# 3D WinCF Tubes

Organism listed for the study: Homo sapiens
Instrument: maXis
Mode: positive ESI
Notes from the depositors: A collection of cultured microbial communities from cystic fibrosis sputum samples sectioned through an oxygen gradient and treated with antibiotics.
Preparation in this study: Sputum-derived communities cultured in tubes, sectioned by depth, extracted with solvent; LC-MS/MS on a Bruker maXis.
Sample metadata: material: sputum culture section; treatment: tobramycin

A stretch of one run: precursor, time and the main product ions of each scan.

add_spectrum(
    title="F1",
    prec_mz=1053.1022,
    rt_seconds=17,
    peaks=[(922.009, 100), (923.011, 28), (132.097, 15), (220.033, 7), (306.080, 6), (204.048, 5), (755.425, 5), (121.065, 4), (86.093, 4), (902.224, 4), (626.936, 4), (138.083, 4), (276.102, 4), (657.991, 4), (924.027, 4), (922.214, 4)]
)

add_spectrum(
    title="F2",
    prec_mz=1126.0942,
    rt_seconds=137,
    peaks=[(205.097, 100), (188.068, 79), (922.005, 35), (206.098, 25), (189.072, 17), (207.137, 12), (721.291, 10), (456.108, 10), (795.617, 9), (858.093, 9), (611.652, 9), (110.107, 9), (146.055, 9), (997.987, 9), (997.447, 9), (268.095, 9), (190.072, 8), (206.008, 8), (292.099, 8), (209.104, 8), (549.346, 8), (159.089, 8), (524.142, 8), (921.946, 7), (923.066, 7), (922.103, 7), (564.209, 7), (249.051, 7)]
)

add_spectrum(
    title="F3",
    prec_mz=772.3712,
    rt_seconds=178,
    peaks=[(358.194, 100), (415.176, 30), (261.138, 20), (359.203, 19), (387.185, 18), (513.238, 15), (772.378, 14), (115.087, 14), (448.212, 13), (213.151, 11), (294.184, 11), (211.142, 11), (181.071, 11), (541.236, 11), (469.221, 10), (338.136, 10), (339.177, 10), (266.230, 10), (536.184, 10), (181.098, 9), (133.004, 9), (412.218, 9), (171.081, 9), (177.094, 9), (397.162, 9), (420.194, 9), (525.222, 9), (761.952, 9)]
)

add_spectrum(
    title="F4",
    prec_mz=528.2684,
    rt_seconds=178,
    peaks=[(217.117, 100), (218.123, 13), (528.266, 12), (199.108, 10), (526.192, 10), (140.086, 9), (433.049, 9), (86.094, 9), (496.798, 8), (362.074, 8), (396.953, 8), (120.079, 8), (199.136, 8), (241.100, 8), (360.103, 8), (308.052, 8), (369.121, 8), (176.112, 8), (191.093, 8), (197.060, 8), (171.114, 7), (310.107, 7), (481.251, 7), (468.219, 7), (508.273, 7), (181.058, 7), (185.970, 7), (187.075, 7)]
)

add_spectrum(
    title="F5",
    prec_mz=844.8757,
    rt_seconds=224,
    peaks=[(843.131, 100), (844.879, 63), (440.127, 54), (655.435, 45), (808.009, 44), (832.623, 44), (712.663, 40), (840.102, 39), (842.631, 39), (133.098, 38), (721.761, 36), (817.498, 36), (826.840, 35), (729.353, 34), (473.195, 34), (718.571, 32), (843.284, 32), (543.241, 31), (841.745, 31), (725.670, 29), (786.309, 29), (611.140, 27), (507.251, 27), (641.973, 27), (790.752, 27), (822.638, 27), (670.261, 25), (802.247, 25)]
)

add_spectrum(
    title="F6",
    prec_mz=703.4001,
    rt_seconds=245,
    peaks=[(326.170, 100), (411.262, 50), (327.174, 40), (213.089, 35), (538.326, 34), (412.268, 29), (265.153, 29), (166.086, 28), (425.242, 28), (439.267, 28), (440.264, 24), (298.174, 24), (703.397, 24), (185.162, 22), (397.257, 21), (510.321, 21), (308.155, 19), (197.127, 18), (538.483, 18), (296.136, 17), (110.059, 17), (120.076, 17), (198.007, 17), (242.085, 16), (200.136, 16), (86.095, 15), (466.293, 15), (115.082, 15)]
)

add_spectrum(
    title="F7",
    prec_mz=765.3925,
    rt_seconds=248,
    peaks=[(302.151, 100), (226.153, 25), (303.152, 18), (365.184, 15), (436.260, 14), (465.246, 14), (437.254, 13), (227.154, 10), (387.215, 9), (254.154, 9), (586.898, 9), (260.116, 9), (397.170, 8), (528.246, 8), (474.896, 8), (555.297, 8), (684.170, 8), (116.074, 8), (304.177, 7), (331.132, 7), (226.037, 7), (389.008, 7), (400.867, 7), (556.297, 7), (629.857, 7), (255.139, 7), (305.232, 7), (188.074, 7)]
)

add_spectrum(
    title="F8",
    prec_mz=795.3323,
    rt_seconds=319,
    peaks=[(409.161, 100), (410.169, 46), (448.809, 14), (123.024, 13), (208.004, 13), (354.721, 12), (705.712, 12), (127.108, 11), (227.063, 11), (410.207, 11), (444.834, 11), (662.982, 11), (545.949, 10), (506.275, 10), (384.945, 10), (386.073, 10), (268.124, 10), (127.947, 10), (660.354, 10), (127.087, 9), (256.086, 9), (651.019, 9), (163.977, 9), (294.912, 9), (419.099, 9), (551.182, 9), (454.313, 9), (182.854, 8)]
)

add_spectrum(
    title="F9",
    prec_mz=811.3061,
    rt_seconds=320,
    peaks=[(425.138, 100), (426.140, 38), (184.070, 19), (427.138, 14), (184.163, 13), (576.953, 12), (367.313, 12), (469.169, 12), (543.926, 11), (634.875, 11), (132.068, 11), (287.056, 11), (250.917, 11), (212.962, 11), (380.066, 11), (84.969, 10), (360.219, 10), (181.010, 10), (267.155, 10), (426.235, 10), (327.216, 10), (428.136, 10), (368.689, 9), (392.328, 9), (690.423, 9), (350.209, 9), (579.328, 9), (625.270, 9)]
)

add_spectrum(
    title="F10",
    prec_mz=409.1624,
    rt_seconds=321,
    peaks=[(409.161, 100), (172.037, 13), (79.938, 9), (122.947, 9), (127.085, 8), (335.145, 8), (184.082, 8), (251.129, 7), (353.991, 7), (101.016, 7), (259.027, 7), (162.051, 7), (198.951, 7), (248.909, 7), (267.159, 7), (311.192, 7), (105.070, 7), (285.002, 7), (320.295, 7), (311.866, 7), (270.882, 7), (363.054, 7), (147.083, 6), (121.065, 6), (121.102, 6), (125.003, 6), (95.088, 6), (271.088, 6)]
)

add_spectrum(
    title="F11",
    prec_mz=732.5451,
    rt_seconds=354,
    peaks=[(318.299, 100), (184.073, 74), (437.191, 31), (117.092, 24), (407.244, 15), (115.074, 14), (152.028, 14), (109.927, 13), (523.391, 13), (104.108, 13), (243.098, 12), (416.210, 12), (294.230, 12), (437.240, 12), (687.168, 12), (263.161, 11), (625.071, 11), (290.976, 11), (716.520, 11), (320.327, 11), (648.941, 11), (439.209, 11), (175.129, 10), (674.962, 10), (190.132, 10), (221.032, 10), (234.175, 10), (283.279, 10)]
)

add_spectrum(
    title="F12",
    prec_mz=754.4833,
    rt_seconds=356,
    peaks=[(437.194, 100), (438.198, 28), (439.191, 12), (437.282, 10), (184.072, 9), (712.964, 8), (645.048, 8), (259.789, 7), (361.269, 7), (337.288, 7), (503.876, 7), (305.802, 7), (135.015, 6), (339.259, 6), (665.069, 6), (162.904, 6), (184.109, 6), (606.000, 6), (342.168, 6), (363.274, 6), (577.067, 6), (504.001, 6), (441.813, 6), (465.044, 6), (633.908, 6), (455.174, 5), (391.285, 5), (321.074, 5)]
)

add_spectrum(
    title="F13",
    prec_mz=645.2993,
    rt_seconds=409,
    peaks=[(465.237, 100), (286.989, 85), (645.299, 48), (467.259, 32), (184.073, 25), (466.243, 18), (288.145, 15), (202.115, 13), (529.645, 13), (305.996, 12), (106.128, 12), (146.075, 12), (465.774, 12), (517.017, 11), (299.137, 11), (351.341, 11), (445.069, 11), (570.003, 11), (318.252, 11), (499.215, 11), (124.930, 10), (478.376, 10), (63.892, 9), (197.119, 9), (287.992, 9), (147.110, 9), (188.093, 9), (265.274, 9)]
)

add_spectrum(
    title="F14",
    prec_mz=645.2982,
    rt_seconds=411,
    peaks=[(465.234, 100), (286.990, 61), (466.241, 26), (169.126, 14), (287.990, 12), (221.135, 11), (352.180, 11), (123.046, 10), (242.284, 10), (282.280, 10), (329.232, 10), (317.200, 10), (560.349, 10), (429.309, 10), (349.226, 10), (465.178, 10), (469.919, 10), (192.933, 9), (206.097, 9), (317.905, 9), (400.043, 9), (305.000, 8), (320.252, 8), (365.137, 8), (396.078, 8), (109.097, 8), (188.087, 8), (261.031, 8)]
)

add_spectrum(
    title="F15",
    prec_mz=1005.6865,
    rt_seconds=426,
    peaks=[(524.372, 100), (525.373, 47), (526.380, 11), (546.350, 10), (526.288, 8), (184.072, 8), (524.440, 7), (547.349, 6), (487.284, 6), (104.102, 5), (98.988, 5), (506.357, 4), (499.824, 4), (524.647, 4), (204.084, 4), (436.310, 4), (526.342, 4), (185.076, 4), (492.522, 3), (246.941, 3), (411.068, 3), (163.143, 3), (501.323, 3), (669.092, 3), (627.459, 3), (465.310, 3), (546.428, 3), (576.504, 3)]
)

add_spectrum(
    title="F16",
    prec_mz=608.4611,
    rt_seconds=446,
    peaks=[(184.071, 100), (88.043, 24), (159.111, 23), (185.073, 18), (83.081, 18), (200.164, 17), (402.073, 17), (159.086, 17), (104.103, 16), (95.085, 16), (243.213, 16), (140.116, 16), (115.072, 15), (173.019, 15), (435.331, 15), (105.106, 15), (468.192, 15), (605.218, 14), (176.061, 14), (314.328, 14), (163.034, 14), (425.402, 13), (608.464, 13), (123.114, 13), (140.060, 13), (196.987, 13), (238.002, 12), (467.233, 12)]
)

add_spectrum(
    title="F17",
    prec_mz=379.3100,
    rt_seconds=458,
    peaks=[(379.311, 100), (182.083, 16), (264.269, 6), (195.091, 6), (252.163, 4), (306.115, 4), (172.088, 4), (214.095, 3), (223.120, 3), (247.147, 3), (183.088, 3), (293.262, 3), (184.074, 3), (97.099, 3), (125.001, 3), (343.217, 3), (196.103, 3), (299.195, 3), (377.300, 3), (89.102, 3), (181.925, 3), (140.998, 3), (293.191, 3), (295.145, 3), (345.220, 2), (147.090, 2), (338.198, 2), (229.890, 2)]
)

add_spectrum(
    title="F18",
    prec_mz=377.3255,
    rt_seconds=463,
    peaks=[(264.265, 100), (127.056, 88), (161.111, 85), (366.251, 80), (120.079, 75), (182.084, 74), (202.112, 74), (319.683, 73), (294.210, 71), (184.077, 65), (166.058, 64), (183.080, 63), (216.133, 63), (136.927, 58), (232.087, 56), (110.073, 55), (88.990, 54), (162.943, 54), (293.198, 52), (282.283, 51), (335.331, 51), (337.252, 50), (196.099, 49), (197.102, 46), (225.117, 45), (359.315, 33), (369.346, 30)]
)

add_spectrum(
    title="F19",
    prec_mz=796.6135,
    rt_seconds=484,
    peaks=[(184.072, 100), (124.999, 17), (738.498, 11), (736.526, 11), (655.565, 10), (613.483, 10), (737.477, 8), (86.068, 7), (659.600, 6), (777.598, 6), (656.571, 6), (259.206, 6), (185.073, 6), (796.604, 6), (164.007, 6), (614.479, 6), (587.532, 6), (95.083, 6), (187.145, 6), (458.241, 6), (520.494, 6), (106.920, 5), (146.980, 5), (585.695, 5), (657.594, 5), (62.954, 5), (222.091, 5), (301.037, 5)]
)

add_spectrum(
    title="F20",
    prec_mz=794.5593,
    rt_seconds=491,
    peaks=[(184.073, 100), (535.434, 41), (536.439, 19), (613.480, 18), (635.522, 17), (496.410, 16), (185.071, 16), (606.592, 15), (605.547, 15), (617.519, 15), (146.979, 14), (339.292, 14), (537.448, 12), (737.474, 12), (495.398, 12), (606.553, 12), (196.135, 11), (735.535, 11), (653.549, 11), (421.261, 10), (737.525, 10), (341.302, 10), (607.557, 9), (636.536, 9), (676.450, 9), (95.099, 8), (351.254, 8), (654.549, 7)]
)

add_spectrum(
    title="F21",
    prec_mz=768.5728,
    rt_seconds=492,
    peaks=[(184.073, 100), (627.535, 27), (709.512, 25), (563.544, 14), (577.510, 11), (711.548, 10), (629.561, 10), (185.075, 9), (628.542, 9), (145.998, 8), (103.129, 8), (121.098, 7), (343.318, 7), (183.998, 7), (342.306, 7), (169.219, 7), (197.107, 7), (340.299, 7), (99.966, 7), (111.121, 7), (204.085, 7), (109.099, 7), (512.309, 7), (65.928, 6), (710.511, 6), (184.025, 6), (581.411, 6), (120.963, 6)]
)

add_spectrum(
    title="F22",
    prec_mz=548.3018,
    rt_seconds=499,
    peaks=[(119.084, 100), (133.061, 44), (263.129, 35), (409.365, 31), (135.078, 30), (184.072, 26), (120.090, 19), (84.064, 18), (191.079, 16), (123.116, 15), (140.067, 15), (196.093, 15), (113.055, 14), (249.157, 14), (124.087, 14), (311.294, 13), (332.338, 13), (374.373, 13), (173.101, 13), (174.096, 13), (115.958, 13), (151.076, 13), (91.053, 13), (112.110, 12), (152.055, 12), (473.402, 12), (528.478, 12), (161.095, 12)]
)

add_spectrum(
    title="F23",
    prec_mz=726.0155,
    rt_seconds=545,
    peaks=[(184.074, 100), (361.276, 32), (337.276, 27), (185.076, 22), (175.131, 21), (186.116, 20), (339.289, 20), (722.588, 20), (117.091, 18), (460.273, 16), (722.640, 15), (392.291, 15), (627.515, 14), (115.074, 14), (227.995, 14), (233.177, 14), (668.487, 14), (585.584, 13), (587.535, 13), (166.086, 13), (389.047, 13), (186.075, 12), (585.523, 12), (724.488, 12), (239.187, 12), (265.255, 12), (81.026, 11), (331.225, 11)]
)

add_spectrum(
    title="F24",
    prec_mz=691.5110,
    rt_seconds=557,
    peaks=[(691.510, 100), (184.072, 53), (689.498, 32), (551.506, 8), (178.109, 7), (168.075, 7), (689.647, 7), (137.139, 7), (206.111, 7), (297.239, 6), (391.207, 6), (547.353, 6), (595.502, 6), (595.434, 6), (109.097, 6), (123.119, 6), (341.303, 6), (357.242, 6), (84.079, 6), (88.043, 6), (275.149, 6), (314.275, 6), (114.052, 6), (227.120, 6), (625.529, 6), (124.996, 6), (189.092, 6), (311.259, 6)]
)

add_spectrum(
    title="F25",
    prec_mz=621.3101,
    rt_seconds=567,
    peaks=[(509.185, 100), (223.050, 80), (279.113, 71), (297.128, 37), (264.265, 36), (510.194, 31), (453.124, 29), (565.253, 26), (280.117, 23), (213.158, 22), (271.204, 21), (336.177, 21), (250.257, 21), (335.177, 20), (509.294, 19), (252.269, 18), (119.082, 18), (215.138, 18), (604.634, 18), (397.063, 17), (552.060, 17), (175.014, 16), (138.048, 15), (238.983, 15), (353.251, 15), (147.019, 14), (184.071, 14), (185.141, 14)]
)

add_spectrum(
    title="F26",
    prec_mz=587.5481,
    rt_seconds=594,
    peaks=[(587.547, 100), (585.620, 13), (545.362, 10), (584.615, 10), (138.051, 8), (175.145, 8), (241.205, 8), (433.202, 8), (73.028, 7), (216.033, 7), (333.183, 7), (199.131, 7), (83.081, 7), (140.064, 7), (178.088, 7), (266.967, 7), (572.540, 7), (523.391, 7), (484.351, 6), (527.338, 6), (585.464, 6), (226.952, 6), (546.369, 6), (505.448, 6), (97.099, 6), (343.206, 6), (425.395, 6), (578.912, 6)]
)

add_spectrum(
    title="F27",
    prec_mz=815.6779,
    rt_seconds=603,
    peaks=[(184.072, 100), (264.268, 18), (616.600, 12), (265.270, 7), (634.614, 7), (282.277, 6), (811.605, 5), (370.360, 5), (253.277, 5), (207.997, 5), (185.076, 4), (628.530, 4), (252.271, 4), (673.627, 4), (114.971, 4), (606.541, 4), (186.124, 3), (617.600, 3), (813.479, 3), (147.001, 3), (812.611, 3), (751.529, 3), (183.988, 3), (407.296, 3), (603.327, 3), (233.218, 3), (671.609, 3), (141.087, 3)]
)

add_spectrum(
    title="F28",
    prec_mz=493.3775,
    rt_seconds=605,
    peaks=[(405.327, 100), (433.323, 97), (451.330, 66), (406.328, 39), (434.321, 25), (253.042, 23), (365.169, 22), (493.380, 18), (309.106, 17), (254.039, 17), (452.333, 15), (271.055, 13), (131.087, 12), (407.329, 12), (123.075, 11), (92.057, 10), (195.099, 10), (139.113, 10), (372.731, 10), (369.255, 9), (396.442, 9), (227.186, 9), (406.382, 9), (293.103, 9), (405.405, 9), (233.846, 9), (255.123, 9), (275.152, 9)]
)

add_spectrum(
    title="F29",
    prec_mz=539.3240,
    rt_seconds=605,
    peaks=[(282.280, 100), (283.281, 36), (497.275, 24), (299.309, 22), (281.296, 15), (499.278, 15), (500.271, 10), (210.152, 10), (537.617, 9), (167.174, 9), (119.083, 9), (124.082, 8), (256.261, 8), (254.239, 8), (498.290, 8), (166.104, 8), (502.405, 8), (86.915, 7), (312.288, 7), (107.082, 7), (223.105, 7), (378.335, 7), (299.374, 7), (124.943, 7), (441.222, 7), (63.923, 7), (251.154, 7), (322.340, 7)]
)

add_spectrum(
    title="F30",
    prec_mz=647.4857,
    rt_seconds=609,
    peaks=[(647.485, 100), (264.269, 19), (335.227, 19), (645.470, 11), (228.127, 11), (262.254, 10), (233.178, 7), (189.108, 6), (505.350, 6), (613.368, 6), (112.087, 6), (321.242, 6), (588.556, 6), (83.083, 6), (636.945, 6), (365.182, 6), (194.127, 6), (225.111, 6), (282.277, 6), (586.518, 6), (265.274, 5), (285.277, 5), (645.610, 5), (207.094, 5), (135.112, 5), (153.091, 5), (489.353, 5), (521.664, 5)]
)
